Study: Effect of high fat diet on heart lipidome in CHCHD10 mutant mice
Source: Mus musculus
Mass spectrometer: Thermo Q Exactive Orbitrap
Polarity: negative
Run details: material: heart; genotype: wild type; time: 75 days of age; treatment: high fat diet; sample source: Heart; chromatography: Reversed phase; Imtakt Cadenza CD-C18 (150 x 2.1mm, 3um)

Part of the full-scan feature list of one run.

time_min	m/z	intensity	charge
17.43	793.5533	5.1e5	-
17.43	561.5227	4.0e5	1
17.43	894.4808	2.6e5	1
17.43	848.4857	2.2e5	-
17.43	849.4961	2.0e5	-
17.43	951.6067	1.7e5	-
17.43	1527.1370	1.3e5	-
17.43	951.4571	1.1e5	-
17.43	701.5566	6.9e4	-
17.43	765.0990	6.3e4	-
17.43	217.7336	5.6e4	-
17.45	799.5516	5.6e5	1
17.45	1517.1290	5.0e5	1
17.45	848.5440	4.0e5	-
17.45	865.5907	3.7e5	-
17.45	737.5833	2.8e5	-
17.45	734.5126	2.0e5	1
17.45	862.5021	1.5e5	-
17.45	787.5710	1.4e5	-
17.47	751.5494	1.7e5	-
17.47	1598.1084	1.7e5	1
17.47	578.5133	1.5e5	-
17.49	554.4788	3.6e5	1
17.49	914.5761	9.7e4	-
17.51	955.5530	4.7e5	1
17.51	1576.1157	1.7e5	1
17.51	571.4691	1.4e5	-
17.51	801.5370	1.1e5	-
17.52	878.5529	6.1e5	1
17.52	887.4925	1.6e5	-
17.52	773.5928	1.5e5	-
17.52	1566.9638	1.1e5	-
17.52	864.5708	9.3e4	-
17.52	236.1051	9.2e4	-
17.54	773.6072	2.3e5	-
17.54	856.5103	2.2e5	1
17.54	773.4603	2.1e5	-
17.54	859.5292	1.7e5	-
17.54	249.9775	1.2e5	-
17.54	870.5475	1.2e5	-
17.54	946.5797	1.0e5	-
17.56	904.5700	5.9e5	1
17.56	839.5915	5.6e5	-
17.56	841.5215	4.6e5	1
17.56	849.5647	4.1e5	-
17.56	848.5814	2.8e5	-
17.56	908.5639	1.6e5	1
17.56	768.5562	1.4e5	-
17.56	1566.1091	1.3e5	-
17.56	221.1542	7.9e4	-
17.58	1275.7536	2.4e5	1
17.58	760.5261	1.4e5	-
17.58	1533.1003	8.2e4	-
17.60	782.4956	7.1e5	1
17.60	807.5191	1.7e5	-
17.60	945.5117	1.4e5	-
17.60	857.5650	1.0e5	-
17.64	1538.0972	4.9e5	1
17.64	844.4892	2.8e5	-
17.64	1536.0431	2.1e5	1
17.64	1542.0865	1.8e5	1
17.64	736.5513	1.7e5	-
17.66	830.4761	4.6e5	-
17.66	1504.0746	2.7e5	1
17.66	882.4874	2.3e5	-
17.66	787.5964	1.3e5	-
17.66	1486.0243	1.3e5	-
17.68	876.4724	4.1e5	1
17.68	747.6066	3.2e5	-
17.68	933.5986	2.8e5	1
17.68	215.0096	2.8e5	-
17.68	858.5248	2.8e5	-
17.68	634.8820	1.8e5	-
17.68	326.1872	8.5e4	-
17.68	294.1787	6.7e4	-
17.70	1516.0087	5.6e5	1
17.70	311.1686	4.2e5	-
17.70	933.4466	4.1e5	1
17.70	846.4374	2.6e5	-
17.70	746.9722	2.1e5	-
17.70	901.5729	1.9e5	-
17.70	894.4417	1.7e5	-
17.70	1259.7996	1.1e5	-
17.70	232.3645	1.0e5	-
17.70	232.3699	8.5e4	-
17.70	650.9476	8.3e4	-
17.70	570.4658	7.7e4	-
17.72	597.4842	5.6e5	1
17.72	231.9314	3.8e5	-
17.72	747.0353	3.7e5	1
17.72	1511.0280	2.4e5	-
17.72	473.2818	1.7e5	-
17.72	860.5004	1.0e5	-
17.73	325.1842	4.8e5	-
17.73	339.1997	3.3e5	1
17.73	1554.0851	2.6e5	1
17.73	1560.0631	2.5e5	-
17.73	297.1526	2.3e5	-
17.73	791.5921	2.0e5	-
17.73	327.2323	2.0e5	-
17.73	379.2681	5.9e4	-
17.75	808.5110	4.9e5	-
17.75	293.1758	4.8e5	-
17.75	1542.0277	3.7e5	1
17.75	831.4860	3.1e5	-
17.75	859.5278	2.2e5	-
17.75	1562.0672	2.1e5	-
17.75	265.1476	7.0e4	-
17.79	1538.0549	3.5e5	-
17.79	794.5346	3.4e5	1
17.79	752.5237	2.4e5	-
17.79	856.4933	2.4e5	-
17.79	221.1542	8.7e4	-
17.81	1233.7819	4.5e5	1
17.81	1540.1103	4.1e5	1
17.81	902.4857	2.5e5	-
17.81	959.4605	2.2e5	-
17.81	211.8209	5.4e4	-
17.83	952.5903	3.3e5	1
17.83	857.5015	2.5e5	-
17.83	1566.1231	2.4e5	-
17.83	1558.1122	1.7e5	-
17.85	842.5911	6.4e5	1
17.87	848.5829	5.9e5	1
17.87	844.5646	2.7e5	-
17.89	1576.1209	1.7e5	-
17.89	778.5686	1.2e5	-
17.91	823.5511	2.9e5	1
17.93	864.6123	6.0e5	1
17.93	794.5702	4.6e5	1
17.93	219.5275	1.1e5	-
17.95	962.5545	4.6e5	1
17.95	878.9274	2.5e5	-
17.96	219.9013	5.7e5	-
17.96	879.4548	3.0e5	-
17.96	921.5997	2.2e5	-
17.96	1083.5719	1.9e5	-
17.96	1019.6708	1.7e5	-
17.96	1065.5260	1.7e5	-
17.96	220.1523	9.3e4	-
17.96	690.0058	8.7e4	-
17.96	219.4001	5.6e4	-
17.98	879.4802	5.3e5	-
17.98	1008.5509	3.9e5	1
17.98	930.5602	3.6e5	-
17.98	219.7760	2.0e5	-
18.00	825.5652	3.9e5	-
18.00	1574.1166	3.5e5	1
18.02	832.5117	4.5e5	1
18.02	692.0008	3.7e5	-
18.04	673.4812	2.8e5	1
18.04	931.5660	1.4e5	-
18.06	473.2821	1.0e5	-
18.08	1501.0953	2.4e5	1
18.08	1538.0568	1.6e5	1
18.08	640.6244	1.3e5	-
18.08	1476.0837	1.0e5	-
18.08	233.1542	6.3e4	-
18.10	777.5391	4.3e5	-
18.10	840.5170	2.3e5	-
18.10	1014.5653	1.8e5	-
18.10	853.5366	1.1e5	-
18.12	325.1841	3.4e5	-
18.12	904.5681	1.0e5	-
18.12	249.9777	9.6e4	-
18.12	221.1541	7.5e4	-
18.14	1514.0534	6.0e5	1
18.14	1433.0724	2.5e5	1
18.14	807.4908	1.9e5	-
18.14	850.5972	1.9e5	-
18.14	1489.0455	1.6e5	1
18.16	909.5976	2.3e5	-
18.16	860.5380	1.7e5	-
18.16	852.4712	1.4e5	-
18.16	728.5243	1.2e5	-
18.16	672.4973	9.7e4	-
18.16	841.5209	8.4e4	-
18.17	862.5974	3.7e5	1
18.17	906.6228	3.0e5	1
18.17	1525.1030	2.9e5	-
18.17	785.5085	2.7e5	-
18.17	723.4497	2.7e5	-
18.17	1470.0307	2.3e5	1
18.17	1506.0897	2.1e5	-
18.17	723.5701	1.9e5	-
18.17	1496.0483	1.9e5	1
18.17	231.9311	1.7e5	-
18.17	1566.9654	1.4e5	-
18.17	326.1875	1.0e5	-
18.17	1470.1272	9.9e4	-
18.19	768.5313	6.6e5	-
18.19	1466.9724	1.7e5	-
18.19	695.9955	6.5e4	-
18.21	1572.1287	1.7e5	-
18.23	866.5923	5.9e5	1
18.23	770.5311	3.3e5	1
18.23	1237.7776	2.0e5	-
18.25	769.5343	3.9e5	-
18.25	934.6477	3.6e5	1
18.25	842.5924	3.2e5	-
18.25	749.6020	3.1e5	-
18.25	862.5581	3.1e5	-
18.25	1524.0876	3.0e5	-
18.25	1280.8277	2.2e5	-
18.25	1550.1125	2.1e5	-
18.27	749.4623	3.3e5	-
18.27	765.5663	2.7e5	-
18.27	1507.0934	2.2e5	-
18.27	934.5347	2.1e5	-
18.27	591.5220	1.7e5	-
18.27	297.1526	8.6e4	-
18.29	1479.1275	4.8e5	1
18.29	792.5880	3.1e5	-
18.29	694.9946	2.9e5	-
18.31	1221.7832	6.3e5	1
18.31	1532.1063	5.8e5	1
18.31	843.5862	5.6e5	-
18.31	1335.1166	4.9e5	1
18.31	201.3974	3.6e5	-
18.31	1598.1360	3.6e5	1
18.31	691.0016	2.9e5	-
18.31	833.5693	2.1e5	-
18.31	201.2720	1.1e5	-
18.33	1305.0832	5.9e5	1
18.35	553.4951	6.7e5	1
18.35	1584.1323	4.3e5	-
18.35	984.5490	2.8e5	-
18.35	207.2571	2.8e5	-
18.35	803.9832	2.7e5	-
18.35	281.2482	9.4e4	-
18.37	855.2642	4.2e5	1
18.37	1386.1343	3.1e5	-
18.37	1253.8092	2.6e5	1
18.38	568.4937	5.4e5	-
18.38	853.9444	5.2e5	1
18.38	213.9014	5.2e5	-
18.38	213.7760	2.3e5	-
18.40	771.5747	3.7e5	-
18.40	938.5535	3.1e5	-
18.42	870.5780	5.2e5	-
18.44	913.5823	3.6e5	1
18.44	220.1546	8.5e4	-
18.46	728.5241	6.6e5	1
18.46	948.5935	6.3e5	-
18.46	1521.1371	5.1e5	1
18.46	897.5971	4.8e5	-
18.46	865.6145	1.9e5	-
18.50	902.5908	5.5e5	1
18.52	791.1043	5.9e5	3
18.52	1547.1516	5.5e5	1
18.52	1558.0897	5.5e5	1
18.52	231.9311	3.1e5	-
18.54	1490.0573	6.7e5	1
18.54	920.4966	4.9e5	-
18.54	1542.0868	4.5e5	1
18.54	888.5140	4.1e5	-
18.54	1553.1254	3.3e5	-
18.56	874.5024	4.4e5	-
18.56	827.6297	4.3e5	-
18.56	1554.0814	3.9e5	-
18.58	790.3990	5.4e5	-
18.58	1580.0883	5.3e5	-
18.58	1516.0726	5.2e5	1
18.58	864.5725	4.6e5	-
18.59	791.1415	5.0e5	1
18.59	921.5008	2.9e5	-
18.61	1567.0937	3.0e5	1
18.61	327.2325	2.0e5	-
18.63	865.5787	2.9e5	-
18.65	831.4895	3.2e5	-
18.65	202.5512	2.2e5	-
18.67	207.6505	7.0e5	-
18.67	1574.1380	4.8e5	1
18.67	1590.1678	4.6e5	1
18.67	207.9012	3.9e5	-
18.67	829.9659	3.7e5	-
18.67	1561.1390	3.1e5	1
18.67	812.5459	2.0e5	-
18.67	202.6813	6.8e4	-
18.69	831.6613	6.3e5	-
18.69	1565.1493	2.4e5	-
18.69	207.7759	9.4e4	-
18.71	1165.9886	1.7e5	-
18.71	1511.1237	1.4e5	-
18.73	885.5507	4.7e5	-
18.73	772.5762	4.6e5	-
18.73	914.5552	3.5e5	1
18.73	852.5716	2.9e5	1
18.73	831.7014	2.9e5	-
18.73	1035.5737	2.0e5	-
18.73	887.5618	1.9e5	-
18.73	836.5788	1.4e5	-
18.75	906.5869	6.1e5	1
18.75	1540.0719	5.3e5	1
18.75	868.6054	4.8e5	1
18.75	1564.1492	2.0e5	-
18.75	920.6011	1.6e5	-
18.75	741.5275	1.3e5	-
18.75	971.6674	1.1e5	-
18.75	688.5497	6.8e4	-
18.77	726.5423	4.8e5	1
18.77	800.5590	2.2e5	-
18.77	826.5639	1.5e5	1
18.77	796.5791	1.1e5	-
18.77	297.1527	1.1e5	-
18.77	762.5087	1.0e5	-
18.79	762.5454	4.8e5	1
18.79	840.5737	2.9e5	-
18.79	853.6469	2.1e5	-
18.79	966.5676	1.8e5	-
18.79	811.5288	1.8e5	-
18.79	924.5876	1.2e5	-
18.79	1500.0814	1.0e5	-
18.79	690.0069	9.9e4	-
18.81	1502.1169	3.3e5	1
18.81	842.5298	2.1e5	1
18.81	886.5529	1.5e5	-
18.81	1466.0556	8.8e4	1
18.81	845.5675	8.5e4	-
18.82	784.5138	2.4e5	-
18.82	593.5333	1.5e5	-
18.82	634.8818	9.2e4	-
18.82	312.1718	8.2e4	-
18.82	812.5805	7.5e4	-
18.84	1183.7209	5.5e5	1
18.84	846.5718	4.4e5	-
18.84	786.5448	2.3e5	-
18.84	754.5414	1.7e5	-
18.84	1566.9632	1.2e5	-
18.86	1542.0848	5.1e5	1
18.86	249.9777	1.4e5	-
18.88	864.5151	3.5e5	-
18.90	896.4976	5.4e5	1
18.90	1526.1145	5.1e5	1
18.90	481.3319	7.7e4	-
18.92	850.5009	5.3e5	1
18.92	880.5351	2.9e5	-
18.92	1588.1530	1.4e5	-
18.94	1512.0905	3.4e5	-
18.94	216.2171	2.7e5	-
18.94	216.2115	1.8e5	-
18.96	897.5956	5.4e5	-
18.96	765.9568	3.0e5	-
18.96	1504.0720	2.2e5	1
18.96	215.4682	1.3e5	-
18.96	215.4638	1.0e5	-
18.96	283.2637	8.9e4	-
18.98	870.5763	4.9e5	1
18.98	220.1546	9.7e4	-
18.98	220.4054	7.1e4	-
19.00	1540.1337	4.2e5	1
19.00	303.2324	2.8e5	-
19.00	1267.8259	2.4e5	-
19.03	796.5844	3.5e5	-
19.03	772.5930	3.1e5	-
19.03	953.6220	3.1e5	1
19.03	885.5508	2.6e5	-
19.03	872.5769	2.1e5	-
19.03	834.6024	1.8e5	-
19.03	760.5309	1.6e5	1
19.03	850.5605	1.6e5	-
19.05	949.6003	4.5e5	-
19.05	860.5444	4.3e5	1
19.05	911.4673	1.6e5	-
19.05	826.5620	1.4e5	-
19.05	807.5841	1.4e5	-
19.05	831.5494	1.0e5	-
19.07	873.5998	4.3e5	1
19.07	851.5167	2.8e5	1
19.07	821.6384	2.0e5	1
19.09	848.5820	2.0e5	-
19.09	1266.9827	1.3e5	-
19.09	828.5740	1.3e5	-
19.09	249.9777	1.2e5	-
19.09	729.5890	1.0e5	-
19.09	695.9946	9.7e4	-
19.09	709.5502	8.6e4	-
19.11	898.5795	2.4e5	-
19.11	1584.9347	2.3e5	1
19.13	1555.1506	4.9e5	1
19.13	815.6009	2.2e5	-
19.13	922.5799	1.5e5	-
19.13	233.1543	9.4e4	-
19.15	826.4980	1.7e5	-
19.17	873.6702	4.0e5	1
19.17	1280.0519	3.8e5	1
19.19	1586.1504	6.3e5	1
19.19	1494.0891	5.8e5	1
19.19	904.5062	5.0e5	-
19.19	1560.1359	4.5e5	1
19.19	1540.0746	4.2e5	1
19.19	1584.1337	3.6e5	1
19.21	567.5109	1.9e5	-
19.21	210.3883	1.6e5	-
19.21	209.6806	9.8e4	-
19.23	840.5752	3.1e5	-
19.23	819.5333	2.0e5	-
19.23	650.9523	9.3e4	-
19.23	481.3323	7.9e4	-
19.25	858.5077	4.1e5	-
